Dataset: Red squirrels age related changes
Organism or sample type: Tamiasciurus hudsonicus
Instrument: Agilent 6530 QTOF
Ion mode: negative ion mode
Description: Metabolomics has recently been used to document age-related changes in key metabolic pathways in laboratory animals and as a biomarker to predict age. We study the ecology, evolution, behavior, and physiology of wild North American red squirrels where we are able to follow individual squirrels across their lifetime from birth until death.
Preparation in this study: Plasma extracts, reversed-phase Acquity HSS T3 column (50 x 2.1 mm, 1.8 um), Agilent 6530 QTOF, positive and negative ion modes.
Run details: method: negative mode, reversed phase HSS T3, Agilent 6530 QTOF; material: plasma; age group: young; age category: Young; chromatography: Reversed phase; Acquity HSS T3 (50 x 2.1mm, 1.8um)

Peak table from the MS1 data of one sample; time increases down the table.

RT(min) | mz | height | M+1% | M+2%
0.83 | 207.930 | 1.3e3 | - | -
0.83 | 180.972 | 1.3e3 | - | -
0.83 | 146.938 | 8.7e2 | - | -
0.84 | 235.926 | 9.3e2 | - | -
0.85 | 116.071 | 1.2e3 | - | -
0.88 | 215.886 | 2.7e3 | - | -
0.88 | 218.984 | 1.7e3 | - | -
0.88 | 225.001 | 1.2e3 | - | -
0.89 | 269.024 | 1.8e3 | - | -
0.91 | 214.896 | 1.3e3 | - | -
0.91 | 207.043 | 8.9e2 | - | -
0.92 | 260.995 | 1.4e3 | - | -
0.92 | 419.046 | 1.3e3 | - | -
0.92 | 425.066 | 8.7e2 | - | -
0.93 | 187.001 | 3.1e3 | - | -
0.93 | 145.015 | 2.2e3 | - | -
0.93 | 180.063 | 1.9e3 | - | -
0.93 | 208.978 | 2.7e3 | - | -
0.93 | 178.920 | 1.3e3 | - | -
0.93 | 343.985 | 9.8e2 | - | -
0.95 | 232.975 | 2.7e3 | - | -
0.95 | 269.086 | 2.6e3 | 12 | -
0.95 | 68.996 | 1.3e3 | - | -
0.96 | 323.007 | 2.8e3 | 15 | -
0.96 | 279.038 | 2.1e3 | 17 | 44
0.96 | 186.045 | 2.0e3 | - | -
0.96 | 375.022 | 1.2e3 | - | -
0.97 | 263.012 | 2.8e3 | - | -
0.97 | 185.011 | 2.3e3 | - | -
0.97 | 381.041 | 9.1e2 | - | -
0.98 | 419.049 | 1.7e3 | - | -
0.98 | 435.021 | 8.7e2 | - | -
0.98 | 184.959 | 7.9e2 | - | -
0.98 | 333.094 | 2.3e3 | 22 | -
0.98 | 155.013 | 2.1e3 | - | -
0.98 | 240.048 | 1.8e3 | - | -
0.98 | 252.980 | 1.5e3 | - | -
0.98 | 343.981 | 1.1e3 | - | -
0.98 | 371.010 | 8.7e2 | - | -
0.99 | 425.065 | 9.6e2 | - | -
0.99 | 133.048 | 7.9e2 | - | -
1.01 | 252.978 | 1.9e3 | - | -
1.01 | 269.025 | 1.4e3 | - | -
1.01 | 129.035 | 1.1e3 | - | -
1.02 | 193.021 | 7.9e2 | - | -
1.04 | 188.949 | 1.0e3 | - | -
1.04 | 216.894 | 8.1e2 | - | -
1.04 | 71.014 | 1.4e3 | - | -
1.04 | 136.034 | 8.9e2 | - | -
1.04 | 115.004 | 8.6e2 | - | -
1.05 | 303.040 | 1.2e3 | - | -
1.06 | 257.820 | 2.9e3 | - | -
1.06 | 218.983 | 1.9e3 | - | -
1.06 | 224.999 | 8.6e2 | - | -
1.09 | 171.007 | 8.3e2 | - | -
1.10 | 248.970 | 9.1e2 | - | -
1.11 | 164.940 | 1.3e3 | - | -
1.11 | 203.018 | 1.0e3 | - | -
1.14 | 178.978 | 1.4e3 | - | -
1.20 | 215.884 | 1.0e3 | - | -
1.21 | 196.022 | 1.4e3 | - | -
1.23 | 197.807 | 2.7e3 | - | -
1.24 | 199.804 | 1.7e3 | - | -
1.24 | 195.810 | 2.4e3 | - | -
1.24 | 164.941 | 1.7e3 | - | -
1.24 | 235.925 | 1.3e3 | - | -
1.26 | 173.008 | 2.1e3 | - | -
1.26 | 207.836 | 1.9e3 | - | -
1.27 | 193.018 | 1.7e3 | - | -
1.28 | 115.003 | 1.3e3 | - | -
1.29 | 259.816 | 1.7e3 | - | -
1.29 | 155.014 | 2.3e3 | - | -
1.29 | 164.944 | 2.1e3 | - | -
1.30 | 357.086 | 9.1e2 | - | -
1.31 | 329.053 | 1.2e3 | - | -
1.33 | 248.054 | 1.8e3 | - | -
1.33 | 73.030 | 1.3e3 | - | -
1.34 | 277.862 | 8.5e2 | - | -
1.34 | 185.007 | 1.4e3 | - | -
1.34 | 238.024 | 1.0e3 | - | -
1.36 | 230.994 | 1.4e3 | - | -
1.37 | 136.991 | 2.9e3 | - | -
1.37 | 259.815 | 1.7e3 | - | -
1.38 | 967.004 | 1.4e3 | - | -
1.39 | 164.941 | 2.1e3 | - | -
1.39 | 281.034 | 1.2e3 | - | -
1.39 | 206.974 | 8.0e2 | - | -
1.39 | 289.067 | 3.6e3 | - | -
1.39 | 207.931 | 1.5e3 | - | -
1.39 | 242.943 | 8.7e2 | - | -
1.40 | 611.145 | 2.7e3 | 25 | -
1.40 | 373.081 | 1.4e3 | - | -
1.40 | 219.846 | 8.5e2 | - | -
1.43 | 274.085 | 1.0e3 | - | -
1.44 | 242.941 | 8.0e2 | - | -
1.49 | 227.903 | 1.7e3 | - | -
1.49 | 235.926 | 1.2e3 | - | -
1.49 | 207.049 | 9.7e2 | - | -
1.50 | 162.995 | 9.3e2 | - | -
1.51 | 229.901 | 1.0e3 | - | -
1.52 | 161.044 | 1.7e3 | - | -
1.52 | 132.867 | 1.6e3 | - | -
1.52 | 222.987 | 9.3e2 | - | -
1.53 | 103.040 | 3.3e3 | - | -
1.54 | 303.049 | 1.3e3 | - | -
1.54 | 232.998 | 9.6e2 | - | -
1.54 | 160.998 | 2.2e3 | - | -
1.54 | 215.039 | 8.3e2 | - | -
1.55 | 207.050 | 9.1e2 | - | -
1.55 | 188.047 | 8.1e2 | - | -
1.60 | 335.059 | 8.3e2 | - | -
1.62 | 198.074 | 2.2e3 | - | -
1.64 | 235.928 | 9.7e2 | - | -
1.69 | 164.939 | 1.9e3 | - | -
1.69 | 187.021 | 1.1e3 | - | -
1.69 | 219.846 | 8.2e2 | - | -
1.72 | 215.870 | 1.4e3 | - | -
1.72 | 197.807 | 1.3e3 | - | -
1.72 | 191.021 | 1.2e3 | - | -
1.72 | 127.049 | 7.9e2 | - | -
1.73 | 165.037 | 2.0e3 | - | -
1.74 | 206.973 | 9.1e2 | - | -
1.74 | 205.839 | 2.7e3 | - | -
1.74 | 273.071 | 8.6e2 | - | -
1.77 | 207.836 | 2.5e3 | - | -
1.77 | 259.816 | 1.3e3 | - | -
1.77 | 209.069 | 8.0e2 | - | -
1.80 | 171.027 | 8.2e2 | - | -
1.81 | 207.085 | 1.9e3 | - | -
1.82 | 221.071 | 2.8e3 | 16 | -
1.86 | 282.084 | 1.4e3 | - | -
1.86 | 256.956 | 8.6e2 | - | -
1.86 | 327.029 | 8.5e2 | - | -
1.86 | 206.972 | 8.3e2 | - | -
1.87 | 96.962 | 1.2e3 | - | -
1.88 | 535.155 | 8.0e2 | - | -
1.89 | 325.031 | 2.0e3 | - | -
1.89 | 197.808 | 1.0e3 | - | -
1.90 | 209.071 | 1.4e3 | - | -
1.92 | 191.019 | 1.0e3 | - | -
1.92 | 209.833 | 9.1e2 | - | -
1.94 | 242.946 | 7.9e2 | - | -
1.94 | 207.050 | 9.2e2 | - | -
1.95 | 197.806 | 1.1e3 | - | -
1.97 | 96.965 | 8.9e2 | - | -
2.01 | 146.938 | 1.1e3 | - | -
2.02 | 164.940 | 2.0e3 | - | -
2.05 | 235.926 | 1.1e3 | - | -
2.09 | 190.928 | 2.1e3 | - | -
2.10 | 164.936 | 1.7e3 | - | -
2.11 | 145.050 | 8.7e2 | - | -
2.12 | 131.036 | 1.5e3 | - | -
2.16 | 197.808 | 9.8e2 | - | -
2.16 | 248.959 | 8.3e2 | - | -
2.18 | 146.941 | 9.6e2 | - | -
2.18 | 207.055 | 9.1e2 | - | -
2.20 | 142.050 | 1.0e3 | - | -
2.24 | 209.070 | 1.1e3 | - | -
2.24 | 209.833 | 8.4e2 | - | -
2.25 | 180.973 | 1.7e3 | - | -
2.26 | 206.971 | 8.5e2 | - | -
2.27 | 117.056 | 1.4e3 | - | -
2.29 | 164.934 | 1.9e3 | - | -
2.30 | 146.938 | 9.8e2 | - | -
2.32 | 982.990 | 1.2e3 | - | -
2.34 | 235.925 | 1.1e3 | - | -
2.35 | 167.047 | 2.9e3 | - | -
2.35 | 248.962 | 8.9e2 | - | -
2.37 | 115.040 | 3.0e3 | - | -
2.45 | 206.973 | 8.1e2 | - | -
2.47 | 248.960 | 8.7e2 | - | -
2.49 | 179.055 | 1.1e3 | - | -
2.54 | 164.932 | 1.7e3 | - | -
2.55 | 222.030 | 1.1e3 | - | -
2.57 | 232.058 | 2.9e3 | - | -
2.57 | 967.004 | 1.5e3 | - | -
2.57 | 215.033 | 9.2e2 | - | -
2.57 | 294.029 | 7.9e2 | - | -
2.58 | 117.055 | 1.8e3 | - | -
2.59 | 219.044 | 1.2e3 | - | -
2.59 | 295.025 | 9.2e2 | - | -
2.60 | 305.051 | 8.3e2 | - | -
2.66 | 130.961 | 7.9e2 | - | -
2.67 | 146.939 | 9.6e2 | - | -
2.70 | 207.932 | 1.3e3 | - | -
2.81 | 130.963 | 8.2e2 | - | -
2.87 | 248.962 | 8.7e2 | - | -
2.88 | 207.930 | 1.4e3 | - | -
2.96 | 209.833 | 8.2e2 | - | -
2.97 | 982.994 | 8.0e2 | - | -
2.99 | 315.073 | 1.0e3 | - | -
3.00 | 193.028 | 1.0e3 | - | -
3.01 | 180.034 | 9.6e2 | - | -
3.07 | 117.055 | 9.9e2 | - | -
3.09 | 102.956 | 1.5e3 | - | -
3.12 | 146.937 | 9.3e2 | - | -
3.18 | 164.930 | 1.7e3 | - | -
3.20 | 180.900 | 8.2e2 | - | -
3.23 | 982.991 | 9.9e2 | - | -
3.24 | 161.045 | 1.3e3 | - | -
3.28 | 172.990 | 1.4e3 | - | -
3.33 | 242.943 | 1.4e3 | - | -
3.34 | 235.926 | 9.6e2 | - | -
3.34 | 207.050 | 1.0e3 | - | -
3.37 | 218.103 | 3.6e3 | - | -
3.42 | 146.937 | 8.4e2 | - | -
3.47 | 197.808 | 8.2e2 | - | -
3.50 | 363.144 | 8.5e2 | - | -
3.57 | 179.056 | 9.0e2 | - | -
3.57 | 259.815 | 8.7e2 | - | -
3.60 | 146.936 | 9.3e2 | - | -
3.61 | 461.093 | 1.2e3 | - | -
3.61 | 175.009 | 1.1e3 | - | -
3.62 | 161.048 | 9.9e2 | - | -
3.63 | 256.954 | 1.2e3 | - | -
3.63 | 197.022 | 1.1e3 | - | -
3.64 | 61.989 | 1.6e3 | - | -
3.65 | 330.949 | 2.6e3 | - | -
3.65 | 331.019 | 1.4e3 | - | -
3.66 | 290.053 | 2.2e3 | - | -
3.66 | 251.081 | 1.5e3 | - | -
3.66 | 261.041 | 1.4e3 | - | -
3.67 | 495.112 | 1.4e3 | - | -
3.68 | 431.148 | 2.8e3 | - | -
3.68 | 847.290 | 2.7e3 | 40 | 13
3.68 | 271.070 | 2.1e3 | - | -
3.68 | 501.128 | 2.0e3 | 30 | -
3.68 | 501.058 | 1.8e3 | - | -
3.68 | 432.149 | 1.8e3 | - | -
3.68 | 876.241 | 1.8e3 | 58 | -
3.68 | 239.059 | 1.6e3 | - | -
3.68 | 332.947 | 1.4e3 | - | -
3.68 | 706.133 | 1.3e3 | 40 | 37
3.68 | 846.294 | 8.2e2 | - | -
3.69 | 410.166 | 2.7e3 | - | -
3.69 | 661.209 | 1.8e3 | 38 | -
3.69 | 351.008 | 1.4e3 | - | -
3.69 | 874.252 | 9.3e2 | 71 | -
3.69 | 272.069 | 9.0e2 | - | -
3.69 | 240.058 | 8.9e2 | - | -
3.69 | 845.294 | 8.8e2 | - | -
3.69 | 655.193 | 8.0e2 | - | -
3.70 | 491.102 | 2.7e3 | 23 | 37
3.70 | 341.051 | 2.3e3 | - | -
3.70 | 527.129 | 1.0e3 | - | -
3.70 | 119.946 | 8.0e2 | - | -
3.70 | 335.034 | 2.6e3 | - | -
3.70 | 339.058 | 8.5e2 | - | -
3.72 | 215.032 | 1.6e3 | - | -
3.72 | 197.025 | 1.0e3 | - | -
3.74 | 197.021 | 9.8e2 | - | -
3.74 | 130.961 | 8.1e2 | - | -
3.78 | 209.834 | 8.0e2 | - | -
3.80 | 248.961 | 8.5e2 | - | -
3.82 | 242.942 | 1.1e3 | - | -
3.83 | 146.938 | 8.2e2 | - | -
3.88 | 129.056 | 9.6e2 | - | -
3.89 | 179.053 | 8.0e2 | - | -
3.92 | 181.051 | 2.4e3 | - | -
3.93 | 473.194 | 1.5e3 | - | -
3.93 | 286.092 | 7.9e2 | - | -
3.94 | 281.100 | 3.4e3 | 12 | -
3.95 | 207.930 | 1.2e3 | - | -
3.95 | 473.190 | 1.1e3 | - | -
3.95 | 259.816 | 8.1e2 | - | -
3.99 | 146.937 | 9.1e2 | - | -
4.00 | 207.051 | 8.4e2 | - | -
4.05 | 179.055 | 8.8e2 | - | -
4.09 | 257.819 | 1.9e3 | - | -
4.09 | 242.943 | 1.2e3 | - | -
4.10 | 307.044 | 2.1e3 | - | -
4.20 | 146.939 | 9.2e2 | - | -
4.25 | 161.045 | 1.2e3 | - | -
4.31 | 207.049 | 8.9e2 | - | -
4.31 | 215.032 | 7.9e2 | - | -
4.35 | 248.957 | 8.4e2 | - | -
4.35 | 179.053 | 9.2e2 | - | -
4.44 | 164.928 | 1.7e3 | - | -
4.45 | 207.052 | 1.6e3 | - | -
4.46 | 242.945 | 1.2e3 | - | -
4.47 | 181.018 | 2.1e3 | - | -
4.48 | 183.014 | 9.8e2 | - | -
4.48 | 61.989 | 9.0e2 | - | -
4.51 | 957.970 | 1.1e3 | - | -
4.53 | 242.943 | 1.3e3 | - | -
4.54 | 180.971 | 1.3e3 | - | -
4.57 | 209.833 | 1.0e3 | - | -
4.57 | 219.054 | 8.5e2 | - | -
4.60 | 205.839 | 2.5e3 | - | -
4.60 | 248.961 | 1.1e3 | - | -
4.60 | 207.837 | 2.4e3 | - | -
4.65 | 167.011 | 1.5e3 | - | -
4.65 | 207.050 | 9.2e2 | - | -
4.65 | 123.022 | 8.4e2 | - | -
4.67 | 146.938 | 8.3e2 | - | -
4.68 | 256.954 | 1.0e3 | - | -
4.76 | 250.033 | 1.8e3 | - | -
4.78 | 240.003 | 8.5e2 | - | -
4.80 | 215.032 | 9.1e2 | - | -
4.87 | 313.093 | 2.0e3 | - | -
4.87 | 242.994 | 9.1e2 | - | -
4.90 | 179.054 | 1.5e3 | - | -
4.91 | 92.928 | 8.0e2 | - | -
4.93 | 265.083 | 8.0e2 | - | -
4.94 | 257.819 | 2.0e3 | - | -
4.95 | 197.040 | 1.1e3 | - | -
4.99 | 165.019 | 1.7e3 | - | -
4.99 | 256.956 | 9.0e2 | - | -
5.05 | 121.029 | 1.7e3 | - | -
5.15 | 207.048 | 9.0e2 | - | -
5.17 | 235.925 | 9.5e2 | - | -
5.19 | 242.944 | 1.3e3 | - | -
5.20 | 206.970 | 8.6e2 | - | -
5.25 | 130.962 | 8.6e2 | - | -
5.25 | 256.954 | 8.1e2 | - | -
5.26 | 206.973 | 9.1e2 | - | -
5.27 | 257.072 | 1.4e3 | - | -
5.27 | 248.960 | 8.3e2 | - | -
5.28 | 130.960 | 8.7e2 | - | -
5.32 | 207.930 | 1.3e3 | - | -
5.34 | 256.954 | 8.8e2 | - | -
5.34 | 329.091 | 8.4e2 | - | -
5.35 | 255.822 | 2.1e3 | - | -
5.36 | 219.846 | 9.4e2 | - | -
5.43 | 130.963 | 8.2e2 | - | -
5.45 | 162.839 | 3.7e3 | - | -
5.45 | 262.909 | 3.5e3 | - | -
5.45 | 196.998 | 2.9e3 | - | -
5.45 | 261.902 | 2.9e3 | - | -
5.45 | 273.013 | 1.7e3 | - | -
5.45 | 164.836 | 1.5e3 | - | -
5.45 | 334.982 | 8.5e2 | - | -
5.45 | 365.050 | 8.0e2 | - | -
5.46 | 266.995 | 3.2e3 | - | -
5.46 | 359.034 | 1.8e3 | - | -
5.46 | 222.015 | 1.7e3 | - | -
5.46 | 256.966 | 1.3e3 | - | -
5.46 | 357.890 | 1.1e3 | - | -
5.46 | 226.933 | 1.0e3 | - | -
5.46 | 262.976 | 8.4e2 | - | -
5.47 | 264.907 | 2.6e3 | - | -
5.47 | 263.902 | 2.0e3 | - | -
5.47 | 297.878 | 8.4e2 | - | -
5.48 | 273.010 | 1.6e3 | - | -
5.48 | 225.010 | 7.9e2 | - | -
5.48 | 315.834 | 7.9e2 | - | -
5.50 | 207.050 | 1.1e3 | - | -
5.54 | 146.938 | 8.6e2 | - | -
5.55 | 207.835 | 1.7e3 | - | -
5.55 | 235.925 | 8.8e2 | - | -
5.55 | 197.017 | 8.0e2 | - | -
5.62 | 242.942 | 1.5e3 | - | -
5.63 | 363.144 | 2.1e3 | 22 | -
5.66 | 131.071 | 2.7e3 | - | -
5.69 | 377.122 | 8.3e2 | - | -
5.71 | 248.962 | 8.8e2 | - | -
5.73 | 982.991 | 9.9e2 | - | -
5.75 | 215.033 | 8.6e2 | - | -
5.77 | 248.964 | 8.5e2 | - | -
5.82 | 237.065 | 8.9e2 | - | -
5.85 | 363.109 | 1.6e3 | - | -
5.85 | 166.924 | 8.2e2 | - | -
5.86 | 159.065 | 1.2e3 | - | -
5.88 | 61.989 | 7.9e2 | - | -
5.90 | 172.040 | 2.7e3 | - | -
5.90 | 219.846 | 9.3e2 | - | -
5.90 | 369.069 | 8.0e2 | - | -
5.90 | 207.049 | 7.9e2 | - | -
5.91 | 368.078 | 8.5e2 | - | -
5.91 | 387.023 | 1.5e3 | - | -
5.93 | 599.186 | 7.9e2 | - | -
5.94 | 180.051 | 1.7e3 | - | -
5.94 | 359.047 | 7.9e2 | - | -
5.95 | 207.932 | 1.1e3 | - | -
5.96 | 213.982 | 2.1e3 | - | -
5.97 | 357.049 | 2.2e3 | 23 | -
5.97 | 435.064 | 9.9e2 | - | -
5.99 | 299.246 | 1.0e3 | - | -
6.01 | 169.992 | 1.4e3 | - | -
6.01 | 301.095 | 9.6e2 | - | -
6.02 | 180.053 | 1.1e3 | - | -
6.02 | 368.082 | 8.7e2 | - | -
6.02 | 299.241 | 8.6e2 | - | -
6.03 | 248.960 | 8.7e2 | - | -
6.03 | 219.844 | 8.2e2 | - | -
6.07 | 180.051 | 1.0e3 | - | -
6.12 | 130.964 | 8.7e2 | - | -
6.14 | 259.815 | 8.2e2 | - | -
6.15 | 207.051 | 9.3e2 | - | -
6.16 | 361.129 | 1.6e3 | - | -
6.16 | 242.943 | 1.4e3 | - | -
6.21 | 209.834 | 1.0e3 | - | -
6.26 | 242.943 | 1.3e3 | - | -
6.27 | 207.930 | 1.1e3 | - | -
6.30 | 265.852 | 8.2e2 | - | -
6.31 | 235.925 | 1.0e3 | - | -
6.32 | 131.071 | 1.0e3 | - | -
6.33 | 130.962 | 8.4e2 | - | -
6.36 | 207.050 | 1.1e3 | - | -
6.36 | 206.970 | 8.2e2 | - | -
